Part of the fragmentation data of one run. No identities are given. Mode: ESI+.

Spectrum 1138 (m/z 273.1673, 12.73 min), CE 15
176.146   8
180.079   10
187.086   10
217.078   15
218.151   9
244.146   18
255.258   18
258.261   7
273.167   100

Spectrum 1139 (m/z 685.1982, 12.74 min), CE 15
174.938   31
207.033   67
221.082   36
223.064   54
266.998   43
281.051   99
295.104   52
355.070   39
359.029   77
389.257   32
400.987   32
429.088   100
515.401   53
677.722   32

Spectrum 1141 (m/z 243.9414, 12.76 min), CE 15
124.088   73
132.102   69
146.098   44
161.177   58
165.976   53
171.040   45
171.810   100
173.832   56
180.821   62
183.127   76
199.013   44
204.073   56
209.257   71
210.974   53

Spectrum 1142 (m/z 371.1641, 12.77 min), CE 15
107.968   50
116.991   36
145.928   43
184.893   45
185.138   59
213.046   68
219.011   84
284.265   34
285.075   45
287.997   34
313.360   100
342.242   43
361.728   34
371.167   61

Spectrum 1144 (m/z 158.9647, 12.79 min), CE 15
132.083   57
143.076   100
144.058   65
154.069   38
156.078   55
157.091   48

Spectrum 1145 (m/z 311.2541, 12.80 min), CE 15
122.082   67
137.098   54
153.103   45
171.109   73
172.125   70
175.037   64
175.109   61
197.078   76
211.110   100
293.074   45

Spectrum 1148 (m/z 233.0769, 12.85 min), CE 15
109.078   37
144.082   100
150.104   41
173.107   67
174.128   30
175.098   63
217.158   54

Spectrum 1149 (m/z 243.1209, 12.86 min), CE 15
120.082   75
121.076   33
123.092   54
124.076   46
124.088   100
136.099   40
148.088   42
161.109   38
163.101   90
170.098   44
172.162   60
185.112   56
212.105   50
226.081   60

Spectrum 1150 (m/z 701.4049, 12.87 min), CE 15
147.002   19
184.978   28
200.951   17
203.010   14
216.921   14
226.947   25
260.823   38
374.856   21
429.833   14
441.167   14
495.259   14
661.581   15
701.396   86
701.408   100

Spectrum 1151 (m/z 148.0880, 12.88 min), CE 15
106.065   63
109.076   44
124.042   100
132.078   44
134.060   44
135.091   81
148.086   21
148.090   82

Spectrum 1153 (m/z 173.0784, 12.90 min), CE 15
109.062   67
116.927   84
124.080   30
126.051   58
127.884   30
144.136   31
147.154   25
151.185   33
154.060   27
157.821   39
158.847   58
159.107   100
164.900   39
169.034   27

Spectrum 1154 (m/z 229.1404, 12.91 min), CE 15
107.064   47
124.084   100
127.105   72
132.084   72
132.988   53
135.137   78
137.108   72
148.088   94
170.070   44
186.125   56
212.049   44
212.240   47
213.173   94

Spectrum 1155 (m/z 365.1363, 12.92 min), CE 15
169.048   25
246.048   27
251.107   21
265.175   23
293.837   21
319.946   23
347.941   21
365.136   100

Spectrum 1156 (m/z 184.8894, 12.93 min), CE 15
110.070   49
144.083   97
158.096   54
170.092   100

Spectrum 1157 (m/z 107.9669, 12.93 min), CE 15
103.058   100

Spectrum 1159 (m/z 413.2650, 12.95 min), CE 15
126.124   75
128.891   65
144.068   88
152.127   98
155.885   100
198.889   73
215.051   63
243.239   82
306.180   75
373.204   65
383.466   88
384.313   67
384.442   86
400.930   71

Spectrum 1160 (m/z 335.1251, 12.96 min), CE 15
139.024   100
145.021   46
184.952   46
186.104   43
214.171   39
216.219   52
224.998   46
241.268   59
246.947   70
249.733   48
255.021   48
255.076   63
256.832   52
266.772   50

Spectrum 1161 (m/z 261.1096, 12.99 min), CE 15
151.023   79
152.008   100
164.104   75
219.148   58

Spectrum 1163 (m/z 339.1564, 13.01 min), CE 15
134.075   51
145.098   85
150.087   62
171.114   46
216.125   41
220.091   38
225.116   46
257.149   44
278.064   38
297.166   100
299.307   56
301.067   79

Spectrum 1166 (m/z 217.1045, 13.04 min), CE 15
104.124   44
115.053   52
123.095   68
126.131   94
132.081   65
133.054   56
136.084   100
144.067   68
159.090   56
162.011   56
163.175   97
172.108   85
178.124   74
204.141   79

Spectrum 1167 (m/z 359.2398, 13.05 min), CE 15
126.974   5
182.126   7
238.864   10
239.127   6
243.193   4
261.211   9
359.241   100

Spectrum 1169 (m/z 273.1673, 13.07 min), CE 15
109.075   23
119.068   30
120.026   23
121.101   47
150.064   23
176.143   23
182.081   32
196.033   24
215.160   36
215.169   44
228.174   44
230.139   54
259.115   29
273.167   100

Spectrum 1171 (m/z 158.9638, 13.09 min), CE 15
104.938   29
105.139   45
115.055   100
117.059   46
123.956   28
127.168   40
132.078   30
139.184   33
145.817   33
152.142   28
154.019   33

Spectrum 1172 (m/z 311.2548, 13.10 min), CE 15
131.073   100
175.032   39
262.710   47
268.259   45
284.978   39
293.317   65
299.163   33
311.255   41

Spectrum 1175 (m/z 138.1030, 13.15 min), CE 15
137.109   88
138.065   88
138.089   82
138.102   100

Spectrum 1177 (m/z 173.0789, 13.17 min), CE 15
103.122   75
105.045   36
105.080   46
107.060   48
113.071   57
114.897   34
126.949   51
129.118   43
135.979   74
136.952   100
146.106   41
150.014   38
158.098   75
171.078   52

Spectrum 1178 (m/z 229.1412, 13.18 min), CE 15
104.928   19
108.069   29
125.085   21
148.088   100
149.091   28
150.106   26
151.195   26
174.066   17
189.153   22
193.175   28
207.117   18
213.111   27
213.116   28
229.138   28

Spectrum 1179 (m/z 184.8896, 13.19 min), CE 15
144.985   45
146.008   48
146.095   90
156.078   40
157.062   48
176.099   100

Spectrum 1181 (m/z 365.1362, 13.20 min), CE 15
184.125   49
197.081   80
250.110   59
279.056   100
283.166   49
295.936   56
307.113   37
307.147   66
322.108   68
348.257   39
361.002   54
365.138   39

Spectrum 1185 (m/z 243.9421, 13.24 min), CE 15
120.057   24
121.076   23
121.087   33
124.088   100
126.081   48
134.079   18
135.001   46
166.110   16
175.211   15
182.157   20
184.993   32
188.122   30
202.040   13
228.161   22

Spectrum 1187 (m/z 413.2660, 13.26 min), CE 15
166.833   20
201.044   23
212.004   36
228.036   19
246.035   20
280.970   38
302.143   43
333.086   32
337.673   27
371.156   45
371.163   22
372.913   23
396.198   25
413.264   100

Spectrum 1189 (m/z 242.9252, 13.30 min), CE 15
104.050   56
111.044   91
124.087   100
129.009   42
145.088   50
149.031   53
185.081   42
187.129   42
189.109   61
199.108   50
212.109   44
214.163   42
215.115   55
226.106   94

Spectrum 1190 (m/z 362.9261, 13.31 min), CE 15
120.078   62
122.060   53
124.086   100
127.865   88
131.070   75
158.961   62
159.203   44
184.884   62
221.096   50
226.957   81
253.195   69
281.169   47
321.153   72
323.339   66

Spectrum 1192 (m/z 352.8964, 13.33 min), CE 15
105.045   10
124.082   9
124.088   26
129.046   16
148.088   21
149.071   28
215.093   26
230.141   100
231.121   28
231.143   33
254.146   10
272.151   20
275.093   13
295.160   14

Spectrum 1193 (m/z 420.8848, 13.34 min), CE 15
158.962   45
188.107   59
200.082   36
200.864   68
217.139   35
251.134   74
255.126   77
280.143   36
281.149   50
288.167   100
303.122   42
357.151   38
363.309   53
365.188   39

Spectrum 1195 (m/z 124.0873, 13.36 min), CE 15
102.042   100
103.108   54
104.142   33
104.855   28
105.898   63
109.903   37
110.864   35
111.904   56
111.940   35
114.055   30
120.043   44
121.998   37

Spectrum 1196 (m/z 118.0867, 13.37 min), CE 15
118.088   100

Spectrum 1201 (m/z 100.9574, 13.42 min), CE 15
100.543   100
101.382   85

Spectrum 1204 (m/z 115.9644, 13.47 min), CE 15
106.947   100

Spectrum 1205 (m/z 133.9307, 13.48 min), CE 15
132.055   100

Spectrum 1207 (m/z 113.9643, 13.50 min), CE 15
104.881   20
107.915   100
110.971   17
111.030   57
112.043   20

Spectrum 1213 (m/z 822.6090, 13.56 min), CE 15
129.942   63
160.003   71
167.101   50
173.076   62
209.200   64
346.411   50
395.178   46
415.344   62
486.493   70
604.063   46
673.751   46
766.217   71
797.520   48
808.563   100

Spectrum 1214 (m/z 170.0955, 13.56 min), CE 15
100.931   33
109.940   32
127.055   38
130.069   32
130.958   56
131.930   30
152.061   42
170.098   100

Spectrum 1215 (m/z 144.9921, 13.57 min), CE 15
103.957   100

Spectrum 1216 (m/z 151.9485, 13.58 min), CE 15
113.965   90
114.965   53
131.975   60
137.104   100

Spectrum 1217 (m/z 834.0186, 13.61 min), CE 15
129.090   40
275.142   69
382.084   100
468.678   92
520.709   44
533.634   44
573.862   62
582.760   87
642.670   40
717.315   48
723.415   90
731.532   44
742.772   44
792.740   48

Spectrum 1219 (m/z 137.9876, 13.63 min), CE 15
102.957   100
127.038   35
134.978   48

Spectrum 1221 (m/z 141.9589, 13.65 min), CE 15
103.957   75
110.463   53
115.799   100

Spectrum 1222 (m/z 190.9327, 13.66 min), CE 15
107.049   100
109.076   19
112.957   35
153.911   27

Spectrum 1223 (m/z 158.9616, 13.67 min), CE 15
100.602   100
102.093   12
117.062   11
121.963   10

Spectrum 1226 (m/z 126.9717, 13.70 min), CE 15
127.040   100

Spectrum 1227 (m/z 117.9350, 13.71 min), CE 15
118.089   100

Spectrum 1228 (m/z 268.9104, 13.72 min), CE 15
132.903   23
148.919   13
149.906   100
151.986   13
166.932   13
167.870   17
167.922   13
168.875   15
170.099   24
172.836   13
191.930   24
198.936   35
204.831   21
230.884   29

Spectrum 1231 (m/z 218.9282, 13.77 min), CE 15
120.952   29
122.946   95
128.870   26
133.910   100
136.932   47
138.957   62
149.916   32
149.991   57
150.034   26
150.911   31
151.967   28
158.070   60
174.985   45
177.048   29

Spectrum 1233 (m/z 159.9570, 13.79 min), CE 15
114.089   61
115.051   97
121.956   100

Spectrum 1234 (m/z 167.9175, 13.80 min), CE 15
109.038   76
109.077   71
110.961   100
112.953   71
112.961   86
113.963   79

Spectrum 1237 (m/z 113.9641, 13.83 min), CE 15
103.732   45
104.251   100
105.006   36

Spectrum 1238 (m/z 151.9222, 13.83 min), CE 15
111.970   25
113.964   100
125.694   15

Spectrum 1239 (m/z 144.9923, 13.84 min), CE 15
144.102   100

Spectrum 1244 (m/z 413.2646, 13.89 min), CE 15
144.903   39
171.006   57
249.836   60
249.843   40
250.845   48
267.729   40
267.844   34
293.121   53
308.672   44
311.834   100
324.262   34
336.053   39
339.828   34
413.262   58

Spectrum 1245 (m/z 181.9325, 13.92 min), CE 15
103.210   61
124.049   67
139.456   100

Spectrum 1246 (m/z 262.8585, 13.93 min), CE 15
115.923   27
119.877   19
131.916   14
132.905   14
133.910   100
133.915   36
136.933   30
150.916   26
151.923   90
152.922   16
168.880   30
178.909   24
193.912   17
251.139   21

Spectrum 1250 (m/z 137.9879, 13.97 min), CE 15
109.788   27
117.202   100

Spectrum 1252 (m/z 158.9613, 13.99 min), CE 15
117.961   100
133.062   39

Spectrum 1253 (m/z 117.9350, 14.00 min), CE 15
118.087   100

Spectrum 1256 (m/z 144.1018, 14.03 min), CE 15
144.105   100

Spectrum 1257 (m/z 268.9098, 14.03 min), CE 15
121.065   80
132.903   55
132.908   55
148.943   63
150.914   86
162.137   63
182.935   71
190.870   100
200.007   100
210.882   63
211.956   57
217.081   60
226.879   69
240.029   57

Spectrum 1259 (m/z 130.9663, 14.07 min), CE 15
113.965   100

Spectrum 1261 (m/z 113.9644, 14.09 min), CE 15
109.351   100
109.876   93

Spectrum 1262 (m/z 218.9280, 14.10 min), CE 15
111.893   47
113.950   47
116.952   35
118.919   99
118.925   58
132.905   44
136.933   71
138.967   100
149.908   53
159.956   35
163.922   45
168.932   42
191.144   35
205.080   51

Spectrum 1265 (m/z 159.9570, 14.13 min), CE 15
121.013   100

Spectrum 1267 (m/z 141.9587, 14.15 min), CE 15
104.007   70
127.161   41
128.117   51
140.179   100

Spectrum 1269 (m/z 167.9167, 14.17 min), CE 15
110.963   56
112.956   100

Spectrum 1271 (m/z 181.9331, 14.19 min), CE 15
115.978   100
125.058   48
149.905   63
167.917   46

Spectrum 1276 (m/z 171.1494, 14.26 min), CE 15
109.981   100
111.956   54
112.956   41
113.963   46
143.076   61
144.082   49
153.069   82

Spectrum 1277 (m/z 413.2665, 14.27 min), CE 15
171.857   46
189.019   100
249.837   60
250.281   43
257.801   40
264.802   46
274.829   43
289.889   43
294.823   60
301.067   46
330.039   43
333.881   43
339.828   77
349.803   54

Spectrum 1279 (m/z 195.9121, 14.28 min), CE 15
118.920   84
135.944   100
136.934   59
155.161   59
156.963   70
167.075   59
178.933   56
191.032   96

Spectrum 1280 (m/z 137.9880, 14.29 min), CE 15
108.042   45
111.609   96
119.037   90
126.513   52
131.270   100

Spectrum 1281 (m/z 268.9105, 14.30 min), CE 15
119.088   76
144.935   62
148.927   56
150.913   56
151.924   56
167.921   100
168.923   91
190.937   76
196.879   68
198.929   85
210.870   53
211.095   62
211.880   53
236.226   65

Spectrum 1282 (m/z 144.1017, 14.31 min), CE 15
116.104   100

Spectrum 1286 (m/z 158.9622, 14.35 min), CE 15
144.100   100

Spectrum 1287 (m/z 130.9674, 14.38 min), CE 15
128.959   100

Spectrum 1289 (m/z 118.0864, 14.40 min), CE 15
118.086   100

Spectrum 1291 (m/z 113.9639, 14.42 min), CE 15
100.288   100
100.385   70
103.161   71
112.407   59

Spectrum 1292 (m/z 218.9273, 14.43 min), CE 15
110.964   45
115.053   28
118.920   28
128.897   79
132.905   49
148.062   76
149.918   42
155.087   36
156.092   72
157.102   32
182.232   51
202.079   100
205.023   32
210.007   53

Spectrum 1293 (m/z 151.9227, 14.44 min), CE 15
113.958   100

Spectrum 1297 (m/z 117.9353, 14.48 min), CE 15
109.626   75
110.102   100
113.671   62

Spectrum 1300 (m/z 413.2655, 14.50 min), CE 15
168.909   71
205.866   88
207.091   56
212.864   66
250.825   68
263.319   76
293.823   98
301.143   63
311.840   59
320.822   54
346.855   49
387.787   68
410.271   100
413.267   88

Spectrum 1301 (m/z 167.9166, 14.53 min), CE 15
113.963   100
120.955   50
130.990   47
152.012   53

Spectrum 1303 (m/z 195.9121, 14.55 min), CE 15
106.030   53
106.073   63
116.073   100
131.157   70
138.067   63
154.076   60
155.843   67
168.926   67
181.142   53
184.047   63
188.138   60
193.026   87
193.066   80
193.883   73

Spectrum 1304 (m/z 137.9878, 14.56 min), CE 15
115.761   100

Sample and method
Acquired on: Waters SYNAPT G2-S
